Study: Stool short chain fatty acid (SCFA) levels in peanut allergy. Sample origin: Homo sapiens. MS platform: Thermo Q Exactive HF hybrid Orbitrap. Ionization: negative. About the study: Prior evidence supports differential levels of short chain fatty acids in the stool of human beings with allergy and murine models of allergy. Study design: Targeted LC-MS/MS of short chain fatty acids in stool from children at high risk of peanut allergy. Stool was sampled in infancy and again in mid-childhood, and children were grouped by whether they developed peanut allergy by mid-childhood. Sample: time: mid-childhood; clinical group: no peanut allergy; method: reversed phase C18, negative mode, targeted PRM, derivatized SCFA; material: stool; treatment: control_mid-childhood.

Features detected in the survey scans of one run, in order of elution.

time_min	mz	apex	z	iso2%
8.37	176.0225	1.5e4	-	-
8.37	226.0833	1.4e4	-	-
8.37	210.9401	1.1e4	-	-
8.37	245.0016	1.0e4	-	-
8.38	158.0463	5.5e4	-	-
8.38	173.0826	5.2e4	-	-
8.38	228.0886	5.1e4	-	-
8.38	180.0771	5.0e4	-	-
8.38	207.0883	4.9e4	-	-
8.38	209.0678	4.8e4	-	-
8.38	243.0998	4.5e4	-	-
8.38	210.0781	4.5e4	-	-
8.38	199.0734	4.3e4	-	-
8.38	161.0824	4.3e4	-	-
8.38	184.0722	4.2e4	-	-
8.38	206.0679	4.2e4	-	-
8.38	151.0503	4.1e4	-	-
8.38	230.0681	3.9e4	-	-
8.38	208.0723	3.7e4	-	-
8.38	242.1046	3.6e4	-	-
8.38	257.1156	2.7e4	-	-
8.38	254.1048	2.0e4	-	-
8.38	172.0706	1.9e4	-	-
8.38	211.0389	1.5e4	-	-
8.38	199.0387	1.4e4	-	-
8.38	174.0246	1.3e4	-	-
8.38	264.1003	1.2e4	-	-
8.38	164.8353	1.6e4	-	-
8.38	247.9236	1.3e4	-	-
8.38	153.8677	1.3e4	-	-
8.38	234.1579	1.2e4	-	-
8.38	294.8703	1.1e4	-	-
8.38	180.9574	1.0e4	-	-
8.38	211.8305	1.0e4	-	-
8.38	267.8481	1.6e4	-	-
8.38	232.7634	1.3e4	-	-
8.39	199.9208	1.3e4	-	-
8.39	187.8882	1.0e4	-	-
8.40	188.0823	1.3e4	-	-
8.40	248.1153	1.1e4	-	-
8.40	352.8538	1.6e4	-	-
8.40	165.8935	1.1e4	-	-
8.41	255.8221	5.9e4	-	-
8.41	213.1038	3.1e4	-	-
8.41	259.8162	2.1e4	-	-
8.41	265.8900	1.5e4	-	-
8.41	174.9966	1.2e4	-	-
8.41	250.8875	1.1e4	-	-
8.41	257.8192	5.9e4	-	-
8.41	228.1602	2.7e4	-	-
8.41	265.8510	2.4e4	-	-
8.42	225.1682	1.6e4	-	-
8.43	393.0821	3.3e4	-	-
8.43	280.0943	1.7e4	-	-
8.43	361.0713	1.5e4	-	-
8.43	222.0993	1.0e4	-	-
8.44	156.9149	1.1e4	-	-
8.47	169.8329	5.6e4	-	-
8.47	171.8313	2.4e4	-	-
8.47	174.9965	1.1e4	-	-
8.48	218.9341	1.0e4	-	-
8.49	170.8325	1.3e4	-	-
8.50	316.1978	5.4e4	1	-
8.50	334.8807	1.0e4	-	-
8.51	155.0354	2.5e4	-	-
8.51	185.0463	2.5e4	-	-
8.51	181.0513	1.2e4	-	-
8.51	191.9305	1.0e4	-	-
8.51	239.0684	1.0e4	-	-
8.52	222.0783	1.0e4	-	-
8.52	192.0773	2.7e4	-	-
8.52	262.0947	1.9e4	-	-
8.52	254.1047	1.2e4	-	-
8.52	192.0521	1.2e4	-	-
8.52	183.0517	1.1e4	-	-
8.53	174.9962	1.1e4	-	-
8.53	199.0621	3.3e4	-	-
8.53	322.1601	1.3e4	-	-
8.53	204.0774	1.2e4	-	-
8.53	195.0520	1.2e4	-	-
8.53	207.0519	1.1e4	-	-
8.53	248.1153	1.1e4	-	-
8.53	233.1043	1.2e4	-	-
8.53	286.1059	1.1e4	-	-
8.53	188.0460	1.1e4	-	-
8.54	171.8308	2.6e4	-	-
8.54	453.0936	1.7e4	-	-
8.54	168.0294	1.0e4	-	-
8.55	485.1042	1.3e4	-	-
8.57	172.8672	1.1e4	-	-
8.57	349.9376	1.0e4	-	-
8.57	226.9945	1.0e4	-	-
8.58	232.0839	4.6e4	-	-
8.58	220.0837	4.0e4	-	-
8.58	241.0842	3.8e4	-	-
8.58	243.0999	3.6e4	-	-
8.58	217.0728	3.5e4	-	-
8.58	207.0883	3.4e4	-	-
8.58	246.0996	3.3e4	-	-
8.58	255.1000	3.2e4	-	-
8.58	182.0564	3.0e4	-	-
8.58	209.0676	3.0e4	-	-
8.58	223.0835	2.9e4	-	-
8.58	158.0351	2.7e4	-	-
8.58	211.0734	2.6e4	-	-
8.58	226.0732	2.4e4	-	-
8.58	213.0779	2.4e4	-	-
8.58	231.0886	2.4e4	-	-
8.58	172.0509	2.3e4	-	-
8.58	200.0672	2.1e4	-	-
8.58	253.0943	1.4e4	-	-
8.58	187.0732	1.4e4	-	-
8.58	206.0567	1.2e4	-	-
8.58	184.0277	1.2e4	-	-
8.58	202.0386	1.2e4	-	-
8.58	260.0791	1.1e4	-	-
8.58	277.1055	1.1e4	-	-
8.58	176.0224	1.1e4	-	-
8.58	156.0406	1.1e4	-	-
8.58	298.1059	1.4e4	-	-
8.58	163.0505	1.4e4	-	-
8.58	264.1005	1.2e4	-	-
8.59	346.1047	1.5e4	-	-
8.59	171.8312	2.4e4	-	-
8.59	306.0733	1.3e4	-	-
8.60	300.0991	3.2e4	-	-
8.61	229.0501	1.5e4	-	-
8.62	300.1215	1.6e4	-	-
8.62	274.0948	1.3e4	-	-
8.62	222.0783	1.3e4	-	-
8.62	215.1047	1.2e4	-	-
8.62	240.1001	1.1e4	-	-
8.62	206.9751	1.1e4	-	-
8.62	187.8730	1.1e4	-	-
8.64	209.0676	3.0e4	-	-
8.64	217.0840	2.1e4	-	-
8.64	203.0683	1.1e4	-	-
8.64	287.1264	1.0e4	-	-
8.65	188.0572	5.4e4	-	-
8.65	194.0565	5.2e4	-	-
8.65	185.0463	2.5e4	-	-
8.65	162.0300	2.0e4	-	-
8.65	182.0467	1.5e4	-	-
8.65	188.0823	1.3e4	-	-
8.65	181.0514	1.3e4	-	-
8.65	264.1105	1.2e4	-	-
8.65	165.0661	1.2e4	-	-
8.65	240.1002	1.2e4	-	-
8.65	195.0672	1.1e4	-	-
8.65	225.0780	1.0e4	-	-
8.65	297.1106	1.0e4	-	-
8.65	172.0702	1.0e4	-	-
8.66	252.1150	1.2e4	-	-
8.66	182.9209	1.7e4	-	-
8.67	174.9964	1.2e4	-	-
8.68	236.0787	2.1e4	-	-
8.68	289.1057	1.2e4	-	-
8.68	253.0943	1.2e4	-	-
8.68	301.1056	1.2e4	-	-
8.68	183.0517	1.1e4	-	-
8.68	204.0520	1.1e4	-	-
8.68	190.0384	1.1e4	-	-
8.68	265.0944	1.1e4	-	-
8.68	248.1152	1.0e4	-	-
8.68	182.9209	1.6e4	-	-
8.69	226.9273	1.1e4	-	-
8.70	201.0777	5.9e4	-	-
8.70	160.0620	5.9e4	-	-
8.70	232.0838	5.6e4	-	-
8.70	228.0888	5.5e4	-	-
8.70	184.0622	5.2e4	-	-
8.70	204.0886	5.1e4	-	-
8.70	217.0728	4.6e4	-	-
8.70	174.0666	4.5e4	-	-
8.70	220.0837	4.4e4	-	-
8.70	176.0458	4.2e4	-	-
8.70	151.0616	4.2e4	-	-
8.70	203.0570	4.1e4	-	-
8.70	210.0781	4.0e4	-	-
8.70	207.0883	4.0e4	-	-
8.70	176.0570	3.9e4	-	-
8.70	243.0999	3.9e4	-	-
8.70	219.0884	3.7e4	-	-
8.70	246.0996	3.6e4	-	-
8.70	169.0512	3.6e4	-	-
8.70	229.0841	3.6e4	-	-
8.70	244.0839	3.6e4	-	-
8.70	185.0827	3.4e4	-	-
8.70	167.0566	3.3e4	-	-
8.70	158.0351	3.2e4	-	-
8.70	170.0563	3.2e4	-	-
8.70	226.0732	3.2e4	-	-
8.70	196.0623	3.1e4	-	-
8.70	181.0725	3.1e4	-	-
8.70	172.0509	3.0e4	-	-
8.70	155.0354	3.0e4	-	-
8.70	230.0681	2.9e4	-	-
8.70	221.0678	2.8e4	-	-
8.70	177.0411	2.8e4	-	-
8.70	234.0995	2.7e4	-	-
